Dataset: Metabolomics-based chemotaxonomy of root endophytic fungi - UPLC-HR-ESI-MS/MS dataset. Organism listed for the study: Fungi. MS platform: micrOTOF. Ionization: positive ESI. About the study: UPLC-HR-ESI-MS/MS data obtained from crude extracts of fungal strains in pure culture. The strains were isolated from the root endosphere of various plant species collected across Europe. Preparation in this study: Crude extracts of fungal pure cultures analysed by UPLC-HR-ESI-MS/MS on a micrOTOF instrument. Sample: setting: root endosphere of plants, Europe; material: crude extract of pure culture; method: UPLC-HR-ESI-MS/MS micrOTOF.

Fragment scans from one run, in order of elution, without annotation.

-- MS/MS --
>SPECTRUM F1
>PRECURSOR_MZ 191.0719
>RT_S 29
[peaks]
	98.9672, 0.500
	98.9735, 0.438
	99.0240, 0.531
	99.0303, 0.750
	99.0367, 0.656
	99.0430, 0.625
	99.0493, 0.375
	99.9616, 0.469
	99.9679, 0.750
	99.9743, 0.438
	100.0632, 0.500
	100.0696, 0.656
	100.0759, 0.406
	105.9998, 0.375
	106.0064, 0.781
	106.0129, 0.750
	107.9573, 0.500
	107.9639, 0.562
	144.0815, 0.438
	144.0891, 1.000
	144.0967, 0.969
	144.1044, 0.500
	171.1081, 0.312

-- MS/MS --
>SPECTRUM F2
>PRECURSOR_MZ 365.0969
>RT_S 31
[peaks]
	104.9887, 0.341
	104.9952, 0.231
	128.0425, 0.264
	130.9913, 0.604
	130.9986, 0.725
	131.0059, 0.428
	131.1367, 0.264
	131.1440, 0.264
	150.0034, 0.264
	150.0112, 0.363
	153.0917, 0.286
	153.0995, 0.231
	156.1399, 0.275
	158.9534, 0.264
	158.9615, 0.352
	166.0779, 0.231
	168.1304, 0.539
	168.1386, 1.000
	168.1469, 0.791
	168.1551, 0.330
	185.0299, 0.319
	185.0385, 0.352
	185.1595, 0.231
	186.9006, 0.231
	206.9926, 0.253
	213.9953, 0.231
	214.0045, 0.220
	227.1519, 0.231
	227.1902, 0.275
	235.1077, 0.253
	235.1174, 0.231
	242.0825, 0.275
	242.0924, 0.319
	315.3031, 0.308
	316.2963, 0.319
	365.1022, 0.319

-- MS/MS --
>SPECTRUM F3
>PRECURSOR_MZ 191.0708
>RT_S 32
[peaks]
	95.0949, 0.193
	95.1011, 0.220
	103.0585, 0.207
	103.1165, 0.207
	107.0552, 0.340
	108.0497, 0.187
	108.9361, 0.200
	109.0223, 0.253
	109.0621, 0.193
	110.0593, 1.000
	111.0609, 0.213
	112.0403, 0.713
	127.0884, 0.187
	144.1349, 0.213

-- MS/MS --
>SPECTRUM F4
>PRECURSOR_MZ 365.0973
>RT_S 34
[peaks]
	96.9057, 0.300
	101.0120, 0.457
	101.0184, 0.486
	118.0824, 0.329
	118.0893, 0.343
	133.1224, 0.357
	133.1297, 0.314
	134.9975, 0.314
	144.0586, 0.386
	145.1201, 0.329
	145.1278, 0.329
	147.1084, 0.457
	147.1161, 0.329
	163.0796, 0.386
	164.9177, 0.386
	173.0242, 0.443
	173.0326, 0.428
	176.0447, 0.329
	176.0532, 0.486
	184.9176, 0.343
	184.9262, 0.357
	191.0300, 0.343
	191.0388, 0.357
	196.1018, 0.500
	196.1107, 0.414
	203.0369, 0.671
	203.0460, 1.000
	203.0550, 1.000
	203.0641, 0.686
	231.0644, 0.386
	231.0741, 0.314
	234.0766, 0.329
	247.2282, 0.314
	247.2382, 0.314
	276.1485, 0.314
	277.1838, 0.314

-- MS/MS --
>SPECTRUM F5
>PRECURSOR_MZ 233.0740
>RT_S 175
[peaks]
	95.0764, 0.400
	95.0826, 0.459
	104.0538, 0.329
	105.0408, 0.388
	107.0815, 0.471
	115.0177, 0.494
	117.0495, 0.600
	124.1063, 0.424
	127.0599, 0.341
	131.0786, 0.376
	145.0590, 0.753
	147.0777, 0.482
	159.0496, 0.306
	169.0623, 0.718
	173.0577, 0.741
	176.0364, 1.000
	177.0575, 0.388
	189.0427, 0.388

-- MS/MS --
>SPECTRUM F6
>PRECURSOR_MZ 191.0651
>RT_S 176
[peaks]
	99.0241, 0.233
	99.0304, 0.433
	99.0367, 0.333
	107.0486, 0.417
	117.0701, 1.000
	145.0513, 0.417
	145.0743, 0.700
	145.1049, 0.250
	147.0392, 0.483
	155.9020, 0.267

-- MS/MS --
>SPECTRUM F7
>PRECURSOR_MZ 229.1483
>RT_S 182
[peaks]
	99.0557, 0.529
	99.0620, 0.588
	100.1077, 0.412
	100.1141, 0.765
	100.1204, 0.559
	101.0568, 0.588
	101.0631, 0.618
	107.0749, 0.471
	107.0815, 0.794
	107.0881, 0.529
	114.0797, 0.500
	114.0865, 0.794
	114.0932, 0.559
	120.0018, 0.441
	120.0088, 1.000
	120.0157, 0.971
	120.0227, 0.441
	123.1037, 0.500
	123.1107, 0.882
	123.1178, 0.735
	144.9519, 0.441
	144.9596, 0.559
	145.0284, 0.676
	145.0360, 0.794
	145.0437, 0.412
	153.0760, 0.412
	153.0839, 0.471
	169.1532, 0.382
	191.0038, 0.382
	191.0125, 0.382

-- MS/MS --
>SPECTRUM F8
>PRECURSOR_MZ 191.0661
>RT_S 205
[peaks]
	114.9973, 0.651
	115.0449, 1.000
	123.0684, 0.535
	125.0988, 0.279
	133.0492, 0.419
	135.1157, 0.791
	143.0466, 0.488
	151.0242, 0.604

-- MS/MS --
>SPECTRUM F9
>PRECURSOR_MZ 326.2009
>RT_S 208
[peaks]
	102.0167, 0.837
	102.9489, 0.651
	105.0669, 1.000
	136.0771, 0.558
	149.0638, 0.488
	162.0189, 0.512
	166.9713, 0.465
	204.1607, 0.582
	253.0440, 0.419
	255.0990, 0.302

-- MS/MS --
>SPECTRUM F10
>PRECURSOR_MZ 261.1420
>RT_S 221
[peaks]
	97.0934, 0.352
	98.9546, 0.319
	99.0051, 0.330
	105.0408, 0.319
	105.0669, 0.385
	105.0734, 0.428
	107.0421, 0.352
	107.0486, 0.374
	111.0677, 0.527
	111.0744, 0.824
	111.0811, 0.648
	114.1000, 0.363
	117.0633, 0.747
	117.0701, 1.000
	117.0770, 0.571
	118.0548, 0.363
	119.0714, 0.626
	119.0783, 0.802
	119.0853, 0.637
	121.0966, 0.396
	121.1036, 0.461
	127.0455, 0.352
	127.0527, 0.330
	128.0641, 0.417
	131.0423, 0.319
	131.0786, 0.341
	131.0859, 0.385
	135.1157, 0.319
	154.0756, 0.396
	166.9713, 0.385
	169.0871, 0.406
	169.0954, 0.428
	169.1036, 0.439
	169.1119, 0.319
	219.1357, 0.472
	219.1451, 0.494

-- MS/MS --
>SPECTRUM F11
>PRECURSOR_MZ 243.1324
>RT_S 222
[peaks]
	97.9589, 0.524
	97.9652, 0.750
	97.9715, 0.469
	100.9355, 0.165
	102.1129, 0.171
	102.1194, 0.677
	102.1258, 1.000
	102.1322, 0.646
	102.1386, 0.207
	103.0134, 0.201
	103.0521, 0.219
	103.0585, 0.177
	105.0539, 0.183
	114.9836, 0.213
	114.9905, 0.219
	115.0449, 0.256
	115.0518, 0.390
	115.0586, 0.268
	116.0143, 0.171
	117.0770, 0.165
	121.1106, 0.183
	128.0569, 0.348
	128.0641, 0.408
	128.0713, 0.201
	129.0723, 0.201
	129.0795, 0.219
	129.0867, 0.165
	131.0714, 0.213
	131.0786, 0.293
	131.0859, 0.226
	155.0863, 0.165
	155.0942, 0.213
	157.0935, 0.177
	165.0809, 0.226
	166.0616, 0.195
	166.0698, 0.183

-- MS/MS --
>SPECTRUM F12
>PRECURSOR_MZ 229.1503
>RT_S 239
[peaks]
	98.9609, 0.378
	98.9672, 0.757
	98.9735, 1.000
	98.9798, 0.865
	98.9862, 0.432
	103.0392, 0.784
	114.9632, 0.595
	117.0701, 0.919
	119.0645, 0.432
	128.0569, 0.567
	158.0979, 0.784
	164.0869, 0.811
	164.9830, 0.838
	170.1127, 0.919
